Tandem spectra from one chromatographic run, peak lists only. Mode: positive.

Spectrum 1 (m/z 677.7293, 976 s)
strong (>30%): 665.533 233.159 665.241 232.838 309.073 411.284 620.616 484.224 349.172 483.119 496.085 561.364 502.715 599.224

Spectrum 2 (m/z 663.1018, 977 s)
strong (>30%): 551.282 607.311 465.267 233.087 447.206 552.247 541.277
medium (5-30%): 542.288 290.989 495.218 599.380 348.883 407.219 621.376

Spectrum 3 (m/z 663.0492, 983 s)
strong (>30%): 551.286 233.117 607.311 651.271 495.210 621.335 650.772
medium (5-30%): 552.228 366.116 505.441 425.264 498.258 601.335 316.048

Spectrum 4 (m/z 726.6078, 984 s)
strong (>30%): 681.391 233.136 690.462 365.180 614.244 349.175 674.374 563.273 482.205 309.116 556.808 290.929
medium (5-30%): 447.304 504.286

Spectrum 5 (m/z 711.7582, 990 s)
strong (>30%): 233.038 506.460 407.210 357.145 557.331 620.116 349.195 664.360 558.742 483.265 408.227 299.209 553.546 528.712

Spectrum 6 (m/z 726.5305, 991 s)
strong (>30%): 681.401
medium (5-30%): 682.323 291.178 233.182 413.358 325.157 690.504 674.472 577.772 588.286 702.446 616.287 500.244 424.107

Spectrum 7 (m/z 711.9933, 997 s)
strong (>30%): 233.145 679.354 464.237 614.336 599.346 447.289 665.497 513.202 505.225 437.921 558.389 474.554 621.330 367.186

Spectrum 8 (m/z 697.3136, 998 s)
strong (>30%): 681.475 233.007 291.080 674.537 684.890 447.301 685.344 599.327 541.307 232.120 685.702 483.165 684.615
medium (5-30%): 607.445

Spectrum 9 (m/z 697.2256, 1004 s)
strong (>30%): 233.113 600.866 679.446
medium (5-30%): 665.398 684.043 620.317 657.208 425.137 467.741 303.055 407.177 541.249 269.951 591.272

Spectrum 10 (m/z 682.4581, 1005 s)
strong (>30%): 679.386 233.150 541.257 483.227 445.262 623.212 599.271 407.244 473.650 367.208 415.732 426.240 387.269 543.162

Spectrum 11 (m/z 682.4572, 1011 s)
strong (>30%): 233.132 674.400 679.394 657.342 621.308 396.133 616.358 234.184 483.219 671.131 656.190 484.269 291.119 502.998

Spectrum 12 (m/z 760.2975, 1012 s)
strong (>30%): 503.057 429.085 267.013 734.415 671.448 233.069 504.038
medium (5-30%): 298.982 672.453 674.360 431.058 430.011 659.075 505.077

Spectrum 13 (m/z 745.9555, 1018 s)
strong (>30%): 446.224 233.048 709.303 621.178 730.291 606.337 646.408 512.790 501.369 599.296 425.259 360.334 548.335 588.477

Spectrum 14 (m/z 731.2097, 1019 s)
strong (>30%): 291.149 679.452 646.475 704.353 233.144 407.083 621.302 709.385 397.176 588.374 425.226 349.203 686.510 347.220

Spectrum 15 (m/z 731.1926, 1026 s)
strong (>30%): 593.328 233.176 532.210 367.246 486.304 447.239 672.280 686.280 637.154 476.260 598.060 650.475 483.246 518.072

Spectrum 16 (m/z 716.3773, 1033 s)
strong (>30%): 233.075 704.457 693.412 541.364 658.334 425.283 674.497 500.375 465.204 469.233 444.785 702.998 445.287 599.183

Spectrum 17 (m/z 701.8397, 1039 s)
strong (>30%): 674.402 233.179 407.294 357.823 354.376 415.738 299.675 636.585 675.468 291.155 232.890 444.523 542.293 503.214

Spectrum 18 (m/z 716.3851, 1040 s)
strong (>30%): 466.158 233.170 473.721 504.130 484.293 658.313 616.418 291.153 407.305 406.313 424.252 673.458 454.769 524.812

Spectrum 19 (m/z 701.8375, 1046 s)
strong (>30%): 233.140 690.518 407.230 672.353 531.737
medium (5-30%): 408.209 675.407 425.228 541.318 577.281 689.148 357.658 482.273 674.386

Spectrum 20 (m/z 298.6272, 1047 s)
strong (>30%): 278.960 226.241 253.145 255.166 206.824 281.131 252.738
medium (5-30%): 105.084 153.116 279.245 252.115 254.115 261.210 109.084

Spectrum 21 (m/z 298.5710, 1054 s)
strong (>30%): 252.840 254.243 279.099 208.772 283.178 253.183 237.202 165.179 250.954 242.147 280.212 158.865 282.241
medium (5-30%): 270.290

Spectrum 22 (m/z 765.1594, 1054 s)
strong (>30%): 690.395 672.405 748.457 527.333 291.212 637.332 674.339 367.246 556.485 632.290 233.104 664.918 483.318 516.318

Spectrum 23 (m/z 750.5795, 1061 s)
strong (>30%): 709.292 646.403 233.039 531.675 737.489 291.250 657.328 397.161 388.212 628.737 508.824 687.078 674.278 348.896

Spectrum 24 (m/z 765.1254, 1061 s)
strong (>30%): 291.112 748.398 574.294 672.456 632.332 575.282 452.498 540.772 702.963 499.269 482.166 483.373 444.272 406.956

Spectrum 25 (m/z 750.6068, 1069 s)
strong (>30%): 709.320
medium (5-30%): 710.361 704.461 407.171 233.165 425.241 732.475 291.187 649.346 643.426 714.430 711.773 541.341 674.434

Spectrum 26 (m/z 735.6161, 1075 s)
strong (>30%): 465.180 718.425 716.456 233.113 407.164 291.173 456.385 353.197 707.398 469.279 484.147 270.040 425.279 556.327

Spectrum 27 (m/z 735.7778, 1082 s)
strong (>30%): 718.404 233.137 465.274 495.554 483.329 716.311 693.417 657.338 714.352 606.267 723.162 407.321 291.139 234.071

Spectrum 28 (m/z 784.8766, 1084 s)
strong (>30%): 737.405 746.764 763.428 636.772 767.386 620.244 719.321 765.098 660.312 506.247 759.706 767.965 407.178 723.546

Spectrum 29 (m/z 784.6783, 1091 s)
strong (>30%): 737.382 637.416 501.351 773.885 741.457 601.474 765.702 685.463 737.921 504.258 736.807 738.267 630.129 522.678

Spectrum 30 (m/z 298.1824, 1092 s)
strong (>30%): 185.971 186.954 279.132 273.793 280.977 278.138 182.072 293.807 274.799 197.087 163.142 186.158 133.147 184.928

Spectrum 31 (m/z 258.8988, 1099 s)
strong (>30%): 173.951 235.866 242.011 213.093
medium (5-30%): 230.847 216.981 158.157 236.870 239.766 241.757 240.981 215.801 196.178 240.054

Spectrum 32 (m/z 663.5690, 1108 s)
strong (>30%): 607.300 551.271 543.308 608.360 552.274
medium (5-30%): 495.193 496.283 544.348 515.570 551.578 543.472 653.497 583.388 603.452

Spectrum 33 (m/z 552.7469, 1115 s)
strong (>30%): 361.868
medium (5-30%): 493.065 491.799 497.073 490.322 474.883 491.063 492.398 523.105 491.408 523.444 492.655 471.692 474.579

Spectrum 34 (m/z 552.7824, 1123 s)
strong (>30%): 361.861
medium (5-30%): 491.474 494.010 493.588 492.456 362.883 523.534 490.962 523.850 523.261 491.800 493.258 510.069 524.188

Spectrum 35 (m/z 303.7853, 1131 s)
strong (>30%): 280.786
medium (5-30%): 281.782 278.775 280.335 286.228 285.007 276.826
weak (<5%): 281.215 279.847 291.116 303.786 281.971 301.704 283.719

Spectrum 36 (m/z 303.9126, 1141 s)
strong (>30%): 280.792
medium (5-30%): 278.775 281.796 282.211 282.773 276.794
weak (<5%): 284.001 301.796 283.069 236.763 285.260 122.159 280.088 259.938

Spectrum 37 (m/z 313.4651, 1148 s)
strong (>30%): 296.354 257.267 295.266 309.840 239.272 187.209 253.084 271.241 211.115 277.772 197.084 258.960 103.139 240.209

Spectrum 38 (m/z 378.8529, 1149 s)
strong (>30%): 171.080 252.222 334.140 295.231 251.054 253.194 197.192 142.985 309.302 239.178 211.044 310.222 366.435 187.169

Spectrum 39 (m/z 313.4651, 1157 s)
strong (>30%): 295.051 296.291 306.274 258.991 253.129 109.051 151.026 140.991 257.261 221.209 159.156
medium (5-30%): 271.803 279.897 111.115

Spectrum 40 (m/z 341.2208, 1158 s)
strong (>30%): 265.306 324.203
medium (5-30%): 326.209 213.147 198.991 167.129 327.709 109.085 186.868 247.053 177.146 295.146 322.772 322.085

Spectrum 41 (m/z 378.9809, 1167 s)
strong (>30%): 253.093 159.118 171.159 157.079 334.323 348.334 295.234 252.240 209.173
medium (5-30%): 199.142 197.142 131.112 195.061 160.083

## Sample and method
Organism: Fungi
Instrument: amaZon X
Preparation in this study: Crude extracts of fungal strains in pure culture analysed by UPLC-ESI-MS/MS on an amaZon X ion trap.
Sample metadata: method: UPLC-ESI-MS/MS, amaZon X; material: crude extract of pure fungal culture; setting: root endosphere isolate
Study: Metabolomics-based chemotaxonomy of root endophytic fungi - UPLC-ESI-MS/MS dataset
